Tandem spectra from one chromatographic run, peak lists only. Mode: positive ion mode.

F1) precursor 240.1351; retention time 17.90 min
84.0830	7
85.0409	13
98.9771	3
105.0303	10
115.0722	6
115.0904	3
127.0859	46
137.0669	9
138.9795	6
139.0844	6
149.0228	17
149.0749	3
153.0979	16
158.0173	3
163.0831	5
163.1156	5
177.0553	5
180.9781	22
195.1049	4
195.1225	24
198.0883	6
198.1041	6
198.1295	2
198.1378	6
198.1617	11
205.0795	6
222.0296	6
223.0899	9
223.1009	4
223.1150	20
223.1519	6
224.1160	4
240.1360	100

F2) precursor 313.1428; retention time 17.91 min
59.0617	14
91.0548	81
149.0227	100
205.0874	36
295.2329	8
296.1995	8
296.2255	25
313.1431	54

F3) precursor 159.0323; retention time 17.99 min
54.9886	14
71.9536	8
97.0669	10
98.9759	100
141.0908	11
159.0311	4

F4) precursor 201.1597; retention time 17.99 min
54.9990	4
59.9339	9
71.9554	13
84.0823	15
98.9779	100
99.9802	29
100.0398	12
100.0714	4
100.9586	14
100.9809	7
101.1086	11
116.9862	6
117.0671	15
117.0961	10
118.9407	6
119.0831	8
124.0252	12
140.0019	16
141.0025	25
142.0382	15
142.0773	22
158.9906	5
159.1151	12
159.1494	7
159.9697	27
160.0348	17
177.9800	7
183.0658	11
183.1087	13
199.1254	8
201.1586	96

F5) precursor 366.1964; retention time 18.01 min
88.1144	28
201.0462	8
223.1055	8
265.1124	5
279.0916	100
282.1839	5
283.2205	5
331.2533	7
366.2013	34

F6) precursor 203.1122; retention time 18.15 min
82.9990	81
84.0001	8
100.9794	9
101.0080	89
101.9726	7
119.0221	4
125.0226	14
143.0152	25
143.0317	14
143.0534	100
143.1195	5
144.0663	5
150.0948	5
151.0736	15
161.0739	13
161.0895	15
161.9671	18
168.1027	28
171.1071	5
173.1060	12
185.0440	11
185.0842	23
186.0750	11
186.1138	10

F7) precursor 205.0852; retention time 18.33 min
68.0591	15
78.9844	16
84.9946	52
85.0026	11
93.0672	17
102.9633	24
103.0057	53
103.9704	18
118.0846	100
118.1246	46
124.0772	73
127.9519	7
128.9563	41
132.0794	31
142.1250	29
144.0547	14
145.0115	47
145.0540	100
145.0907	22
148.1060	29
162.1250	31
163.0612	8
163.9636	8
170.0894	75
170.1181	35
170.9657	47
175.1181	16
186.9868	25
186.9949	8
188.0773	33
188.0953	41
188.1237	99

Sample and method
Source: Homo sapiens
Study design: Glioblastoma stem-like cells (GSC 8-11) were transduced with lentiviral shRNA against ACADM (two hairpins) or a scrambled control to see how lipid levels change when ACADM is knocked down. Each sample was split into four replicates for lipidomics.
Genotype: scrambled shRNA control
Material: cultured cells
Strain: GSC 8-11
Data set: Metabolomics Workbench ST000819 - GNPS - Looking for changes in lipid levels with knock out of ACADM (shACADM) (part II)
